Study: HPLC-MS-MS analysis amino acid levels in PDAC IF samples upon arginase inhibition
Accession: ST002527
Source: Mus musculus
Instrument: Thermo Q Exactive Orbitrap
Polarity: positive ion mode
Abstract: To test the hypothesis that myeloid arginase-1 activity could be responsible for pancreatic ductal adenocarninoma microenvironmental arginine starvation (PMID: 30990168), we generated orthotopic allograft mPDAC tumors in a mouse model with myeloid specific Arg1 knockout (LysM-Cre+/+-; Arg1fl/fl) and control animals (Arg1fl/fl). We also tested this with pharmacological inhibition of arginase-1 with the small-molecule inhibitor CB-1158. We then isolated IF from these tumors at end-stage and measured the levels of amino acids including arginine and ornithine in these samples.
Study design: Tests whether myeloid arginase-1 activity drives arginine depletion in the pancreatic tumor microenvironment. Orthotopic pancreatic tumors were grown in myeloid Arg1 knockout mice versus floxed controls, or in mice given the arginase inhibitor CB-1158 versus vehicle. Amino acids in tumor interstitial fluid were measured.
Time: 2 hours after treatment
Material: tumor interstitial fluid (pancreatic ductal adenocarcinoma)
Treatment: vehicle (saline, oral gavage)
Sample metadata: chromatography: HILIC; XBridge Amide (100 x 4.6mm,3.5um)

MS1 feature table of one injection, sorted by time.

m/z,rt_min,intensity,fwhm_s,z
119.0582,8.74,8.7e4,10,-
115.0631,8.74,5.5e4,14,-
85.0282,8.74,4.2e4,10,-
113.0707,8.74,4.1e4,9,-
147.0691,8.77,6.5e5,9,-
149.0573,8.77,6.1e5,10,-
213.1229,8.77,4.6e5,16,-
207.9978,8.77,3.7e5,15,-
189.1230,8.77,3.4e5,12,-
106.0861,8.77,3.4e5,17,-
147.0677,8.77,3.0e5,13,-
130.0435,8.77,2.1e5,13,-
160.1077,8.77,2.0e5,10,-
357.2123,8.77,1.8e5,13,-
262.2010,8.77,1.8e5,23,-
158.1536,8.77,1.7e5,15,-
486.2195,8.77,1.6e5,10,-
147.0664,8.77,1.6e5,4,-
129.9948,8.77,1.3e5,10,-
244.1287,8.77,1.3e5,6,-
151.0474,8.77,1.1e5,9,-
135.0600,8.77,1.0e5,7,-
287.0540,8.77,1.0e5,12,-
124.0586,8.77,7.9e4,12,-
219.0970,8.79,4.7e5,10,-
191.0399,8.79,3.8e5,12,-
176.1278,8.79,3.2e5,13,-
117.0656,8.79,2.9e5,13,-
131.0469,8.79,2.5e5,12,-
86.0599,8.79,2.1e5,30,-
473.1635,8.79,1.6e5,7,-
369.2119,8.79,1.5e5,9,-
175.1086,8.79,9.9e4,25,-
172.1522,8.79,5.6e4,22,-
261.1441,8.81,3.6e5,9,-
229.1178,8.81,3.5e5,13,-
87.0439,8.81,2.8e5,13,-
224.1251,8.81,2.1e5,10,-
190.1183,8.81,1.7e5,12,-
332.0750,8.81,1.6e5,13,-
293.1452,8.81,1.3e5,7,-
176.1391,8.81,1.0e5,10,-
385.1277,8.81,8.7e4,7,-
205.1292,8.84,7.0e5,10,-
362.1314,8.84,4.6e5,7,-
222.1442,8.84,2.2e5,9,-
152.1410,8.84,1.5e5,10,-
98.0575,8.84,1.2e5,12,-
353.0823,8.84,9.8e4,6,-
157.0604,8.84,9.3e4,13,-
226.0494,8.84,9.0e4,9,-
77.0723,8.84,7.2e4,14,-
84.0573,8.84,5.2e4,19,-
144.0655,8.86,3.5e5,12,-
174.1485,8.86,3.2e5,10,-
167.0215,8.86,2.2e5,10,-
431.1180,8.86,1.6e5,7,-
245.0440,8.86,1.2e5,10,-
130.0416,8.86,1.1e5,10,-
135.9771,8.86,9.9e4,15,-
127.0865,8.86,9.2e4,29,-
346.3309,8.86,9.0e4,25,-
276.1911,8.86,8.4e4,7,-
140.1077,8.86,8.2e4,23,-
74.0235,8.86,7.5e4,7,-
186.0289,8.86,7.4e4,6,-
118.0790,8.89,7.7e5,10,-
198.0522,8.89,5.7e5,12,-
110.0711,8.89,5.3e5,12,-
146.1115,8.89,3.7e5,7,-
223.9717,8.89,3.7e5,22,-
276.0003,8.89,2.8e5,10,-
157.0736,8.89,1.7e5,9,-
147.0570,8.89,1.6e5,10,-
369.0562,8.89,1.5e5,7,-
60.0809,8.89,1.4e5,9,-
209.0120,8.89,9.5e4,7,-
99.0552,8.89,8.9e4,25,-
109.0759,8.89,8.9e4,24,-
130.1590,8.89,6.6e4,30,-
174.1314,8.89,5.9e4,6,-
205.0968,8.89,5.3e4,15,-
93.0649,8.89,4.3e4,17,-
193.9823,8.91,3.0e5,10,-
239.1722,8.91,2.3e5,7,-
129.1385,8.91,2.1e5,9,-
88.0392,8.91,2.1e5,12,-
396.1744,8.91,2.0e5,7,-
116.0341,8.91,1.9e5,12,-
215.2226,8.91,1.3e5,10,-
393.9806,8.91,1.1e5,6,-
92.0462,8.91,1.1e5,10,-
198.9926,8.91,1.0e5,12,-
208.0479,8.91,9.6e4,7,-
199.9986,8.91,9.6e4,25,-
167.0922,8.91,7.4e4,9,-
245.2330,8.93,3.1e5,10,-
161.1302,8.93,2.7e5,9,-
187.0695,8.93,2.1e5,7,-
198.0846,8.93,2.1e5,16,-
192.9982,8.93,1.9e5,22,-
403.0997,8.93,1.6e5,7,-
260.0526,8.93,1.5e5,7,-
293.9723,8.93,1.4e5,9,-
211.2727,8.93,1.4e5,10,-
399.1872,8.93,9.5e4,6,-
196.0305,8.93,8.7e4,13,-
272.0170,8.93,7.7e4,16,-
63.0482,8.93,7.1e4,6,-
421.1688,8.93,6.7e4,6,-
126.0217,8.96,7.0e5,6,-
214.9666,8.96,6.5e5,10,-
386.0252,8.96,6.5e5,14,1
170.0323,8.96,5.5e5,6,-
163.0895,8.96,5.2e5,11,-
220.0721,8.96,4.6e5,11,-
361.2312,8.96,4.1e5,9,-
121.0872,8.96,3.6e5,14,-
211.9544,8.96,2.6e5,9,-
428.0244,8.96,2.4e5,6,-
87.0552,8.96,1.9e5,12,-
205.1194,8.96,1.8e5,11,-
441.0553,8.96,1.7e5,6,-
163.1088,8.96,1.6e5,13,-
236.0403,8.96,1.4e5,16,-
233.0783,8.96,1.1e5,12,-
216.9647,8.96,1.0e5,6,-
113.0707,8.96,9.4e4,12,-
205.0416,8.96,8.8e4,9,-
202.0979,8.96,8.6e4,6,-
118.0683,8.96,8.1e4,6,-
277.1042,8.96,7.5e4,13,-
356.2145,8.96,7.3e4,6,-
116.0295,8.96,7.1e4,10,-
201.1120,8.96,6.4e4,12,-
304.9905,8.96,5.6e4,6,-
229.9855,8.96,4.6e4,12,-
62.0602,8.98,6.2e5,27,-
117.0842,8.98,6.1e5,11,-
437.1429,8.98,3.9e5,10,-
247.9121,8.98,3.0e5,11,-
320.9644,8.98,1.7e5,14,-
124.9998,8.98,1.5e5,6,-
252.9234,8.98,1.2e5,22,-
477.0970,8.98,9.8e4,6,-
249.9100,8.98,6.4e4,9,-
158.0678,8.98,5.4e4,12,-
139.0153,9.01,4.5e5,7,-
475.0987,9.01,4.3e5,9,-
96.9275,9.01,3.9e5,6,-
219.0863,9.01,3.1e5,10,-
138.1134,9.01,2.2e5,13,-
210.9402,9.01,2.2e5,14,-
258.0275,9.01,2.1e5,10,-
219.0841,9.01,1.9e5,10,-
282.0499,9.01,1.8e5,6,-
427.0400,9.01,1.7e5,9,-
400.0289,9.01,1.3e5,7,-
134.1107,9.01,1.1e5,10,-
261.9277,9.01,7.4e4,13,-
432.1261,9.01,7.2e4,7,-
317.0428,9.01,6.7e4,7,-
281.0284,9.01,5.7e4,10,-
136.9334,9.03,5.2e5,16,-
394.0418,9.03,5.0e5,9,-
256.0277,9.03,3.8e5,11,-
187.9664,9.03,3.5e5,9,-
177.0877,9.03,2.7e5,13,-
205.0816,9.03,2.3e5,11,-
221.0793,9.03,1.8e5,13,-
330.9634,9.03,1.7e5,10,-
356.9873,9.03,1.5e5,9,-
219.9171,9.03,1.3e5,7,-
248.8961,9.03,1.2e5,10,-
136.9572,9.03,1.2e5,16,-
332.9607,9.03,1.1e5,10,-
246.0037,9.03,1.0e5,7,-
200.9875,9.03,9.4e4,10,-
470.0816,9.03,8.5e4,7,-
246.9279,9.03,7.5e4,6,-
151.9509,9.05,6.8e5,19,-
279.9381,9.05,6.6e5,10,-
283.9451,9.05,4.8e5,9,-
357.0053,9.05,4.1e5,9,-
306.9488,9.05,3.9e5,10,-
423.9812,9.05,3.2e5,14,-
377.9147,9.05,3.1e5,10,-
294.9867,9.05,3.0e5,10,-
454.9825,9.05,2.9e5,7,-
257.9324,9.05,2.3e5,9,-
349.9908,9.05,2.0e5,10,-
278.8616,9.05,1.8e5,7,-
242.9974,9.05,1.7e5,11,-
191.9819,9.05,1.7e5,13,-
196.9522,9.05,1.6e5,16,-
136.9300,9.05,1.6e5,11,-
404.9256,9.05,1.4e5,9,-
281.9360,9.05,1.3e5,9,-
153.9490,9.05,1.2e5,14,-
136.9517,9.05,1.1e5,11,-
